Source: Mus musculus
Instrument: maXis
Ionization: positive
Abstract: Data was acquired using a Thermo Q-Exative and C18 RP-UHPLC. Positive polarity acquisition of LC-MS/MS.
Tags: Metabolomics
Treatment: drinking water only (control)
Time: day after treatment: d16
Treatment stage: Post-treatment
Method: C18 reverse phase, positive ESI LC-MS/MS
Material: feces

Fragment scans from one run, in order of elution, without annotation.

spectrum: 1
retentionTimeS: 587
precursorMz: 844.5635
masses: [186.1198, 447.2813, 621.4059, 790.1685, 790.5031, 790.8396, 795.5325, 819.5068, 842.2327, 844.5650]
heights: [2, 2, 2, 2, 3, 2, 3, 2, 3, 100]

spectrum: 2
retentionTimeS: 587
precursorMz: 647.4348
masses: [117.0898, 389.2476, 391.2202, 438.2732, 447.2815, 505.3234, 555.3448, 621.4067, 644.0750, 644.4142]
heights: [80, 88, 63, 63, 100, 77, 52, 76, 89, 62]

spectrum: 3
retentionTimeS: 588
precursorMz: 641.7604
masses: [117.0883, 333.1824, 381.2280, 389.2403, 410.2513, 438.2770, 439.2640, 447.2843, 468.2914, 563.3640]
heights: [98, 88, 63, 92, 63, 100, 72, 83, 79, 65]

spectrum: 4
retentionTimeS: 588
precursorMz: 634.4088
masses: [117.0884, 233.1677, 389.2395, 417.2487, 447.2808, 463.2732, 505.3185, 631.6406, 631.8929, 634.4074]
heights: [2, 2, 4, 2, 2, 2, 2, 3, 2, 100]

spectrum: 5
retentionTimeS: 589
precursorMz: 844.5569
masses: [175.1267, 447.2833, 505.3225, 563.3617, 679.4459, 790.1658, 790.5004, 790.8339, 841.8886, 844.5584]
heights: [2, 3, 2, 3, 3, 2, 4, 4, 2, 100]

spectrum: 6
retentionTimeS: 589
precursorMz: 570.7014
masses: [117.0884, 185.8861, 389.2386, 390.2475, 438.2662, 438.7643, 447.2794, 505.3213, 565.3955, 570.7002]
heights: [4, 2, 5, 3, 2, 3, 4, 3, 2, 100]

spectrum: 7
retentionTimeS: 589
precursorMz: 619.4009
masses: [108.0818, 175.1280, 389.2379, 447.2826, 455.9785, 477.9804, 539.9927, 558.0034, 563.3599, 619.3976]
heights: [3, 3, 3, 4, 4, 4, 7, 4, 3, 100]

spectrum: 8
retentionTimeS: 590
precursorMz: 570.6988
masses: [117.0867, 313.1921, 331.1976, 380.2311, 389.2368, 390.2446, 447.2807, 467.7901, 563.3558, 570.6983]
heights: [2, 4, 3, 2, 2, 2, 4, 2, 2, 100]

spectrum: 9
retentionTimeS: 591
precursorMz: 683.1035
masses: [117.0887, 233.1669, 477.2814, 521.3165, 634.4087, 634.7365, 651.4106, 679.4340, 681.4196, 683.1020]
heights: [2, 2, 1, 1, 2, 2, 1, 2, 2, 100]

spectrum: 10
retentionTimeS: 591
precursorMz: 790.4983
masses: [99.0753, 133.0833, 177.1113, 188.0982, 447.2697, 725.4407, 736.1109, 741.4583, 746.4697, 790.4984]
heights: [3, 4, 2, 3, 3, 2, 3, 4, 2, 100]

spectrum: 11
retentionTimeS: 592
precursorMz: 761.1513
masses: [117.0851, 381.2209, 706.7784, 712.1203, 712.4540, 712.7893, 713.1160, 713.4579, 758.8115, 761.1507]
heights: [2, 2, 2, 2, 2, 5, 2, 2, 2, 100]

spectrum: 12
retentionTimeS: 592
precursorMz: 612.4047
masses: [117.0876, 366.2171, 389.2372, 409.2566, 419.2488, 424.2579, 447.2778, 453.2750, 477.2862, 482.2993]
heights: [100, 66, 88, 90, 65, 74, 97, 66, 97, 81]

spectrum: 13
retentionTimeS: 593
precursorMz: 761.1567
masses: [177.1090, 349.1755, 405.2386, 483.2937, 707.1136, 712.1230, 712.4548, 712.7942, 758.1268, 761.1565]
heights: [2, 1, 1, 1, 2, 2, 3, 2, 2, 100]

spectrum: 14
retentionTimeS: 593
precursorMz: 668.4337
masses: [108.0827, 133.0839, 175.1266, 375.2245, 389.2426, 391.2213, 424.2656, 468.2908, 665.4152, 668.4328]
heights: [2, 2, 1, 2, 1, 1, 2, 2, 2, 100]

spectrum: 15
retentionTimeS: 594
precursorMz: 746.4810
masses: [99.0802, 363.1880, 461.7796, 475.2925, 512.3026, 697.4405, 697.7891, 698.1149, 726.7840, 746.4809]
heights: [2, 2, 2, 2, 2, 4, 6, 4, 2, 100]

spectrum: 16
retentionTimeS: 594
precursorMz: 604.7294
masses: [108.0863, 117.0883, 375.2242, 389.2408, 447.2844, 460.2828, 505.3188, 549.3481, 563.3647, 604.7272]
heights: [2, 2, 2, 2, 3, 2, 2, 3, 2, 100]

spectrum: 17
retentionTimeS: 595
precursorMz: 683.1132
masses: [117.0890, 377.2062, 389.2439, 435.2422, 447.2856, 461.2802, 505.3257, 563.3647, 621.4055, 683.1127]
heights: [2, 1, 2, 1, 2, 1, 1, 1, 1, 100]

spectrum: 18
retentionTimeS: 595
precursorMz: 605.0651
masses: [108.0830, 117.0872, 375.2281, 409.2594, 433.2696, 438.2743, 447.2951, 489.3122, 491.3136, 605.0647]
heights: [2, 3, 2, 2, 2, 2, 2, 2, 2, 100]

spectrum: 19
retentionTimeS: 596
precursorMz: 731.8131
masses: [108.0838, 117.0902, 133.0841, 347.1984, 439.2753, 682.7852, 683.1132, 683.4464, 728.7911, 731.8134]
heights: [2, 2, 2, 2, 2, 2, 4, 3, 2, 100]

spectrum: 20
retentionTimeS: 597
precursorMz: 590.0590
masses: [175.1314, 380.2340, 389.2456, 438.2789, 447.2943, 505.3319, 563.3648, 587.3638, 587.8813, 590.0575]
heights: [2, 2, 5, 4, 3, 4, 2, 3, 2, 100]

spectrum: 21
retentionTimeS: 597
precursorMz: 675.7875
masses: [133.0827, 151.0824, 316.1813, 432.2648, 447.2874, 490.3027, 519.8330, 653.4313, 653.7644, 654.1002]
heights: [40, 40, 36, 36, 76, 73, 46, 44, 100, 42]

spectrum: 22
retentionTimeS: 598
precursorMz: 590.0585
masses: [117.0900, 233.1704, 331.2036, 380.2397, 389.2446, 447.2885, 505.3296, 563.3676, 587.3700, 590.0578]
heights: [1, 1, 2, 2, 3, 3, 2, 2, 3, 100]

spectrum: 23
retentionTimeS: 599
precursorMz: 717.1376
masses: [115.0733, 419.2510, 453.2904, 468.2904, 483.2941, 491.3134, 541.3403, 668.1024, 668.4391, 717.1376]
heights: [2, 1, 1, 1, 1, 1, 1, 2, 2, 100]

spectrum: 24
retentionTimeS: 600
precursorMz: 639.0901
masses: [117.0906, 157.1212, 175.1331, 389.2484, 395.2431, 419.2567, 447.2896, 505.3313, 621.4136, 639.0883]
heights: [2, 2, 2, 2, 1, 2, 3, 2, 2, 100]

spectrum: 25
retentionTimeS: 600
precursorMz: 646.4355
masses: [117.0904, 380.2391, 388.2349, 389.2439, 417.2550, 417.7588, 446.2823, 446.7817, 447.2860, 505.3270]
heights: [49, 43, 61, 100, 51, 42, 58, 42, 59, 47]

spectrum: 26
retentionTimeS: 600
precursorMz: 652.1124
masses: [117.0896, 389.2469, 405.2408, 417.2576, 446.2751, 447.2858, 463.2810, 467.3014, 505.3270, 637.4073]
heights: [65, 68, 63, 85, 80, 73, 84, 58, 100, 54]

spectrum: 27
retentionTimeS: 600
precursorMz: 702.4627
masses: [115.0746, 117.0875, 446.7806, 453.2852, 653.4318, 653.7653, 654.1035, 654.4318, 699.7222, 702.4609]
heights: [2, 4, 2, 2, 3, 2, 4, 2, 2, 100]

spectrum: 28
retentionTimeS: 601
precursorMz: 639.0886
masses: [115.0730, 117.0890, 389.2450, 447.2858, 505.3304, 511.3255, 621.4081, 622.4102, 637.1669, 639.0883]
heights: [1, 2, 2, 2, 2, 1, 3, 1, 2, 100]

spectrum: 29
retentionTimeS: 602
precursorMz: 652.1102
masses: [388.2290, 389.2426, 405.2407, 409.2607, 447.2826, 460.2947, 563.3679, 621.4103, 648.7543, 649.6608]
heights: [45, 54, 64, 51, 61, 51, 59, 50, 100, 51]

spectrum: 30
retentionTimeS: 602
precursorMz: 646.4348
masses: [115.0728, 117.0873, 133.0850, 313.1912, 389.2447, 405.2379, 409.2570, 417.2565, 447.2846, 504.3164]
heights: [60, 74, 58, 90, 100, 63, 54, 46, 58, 45]
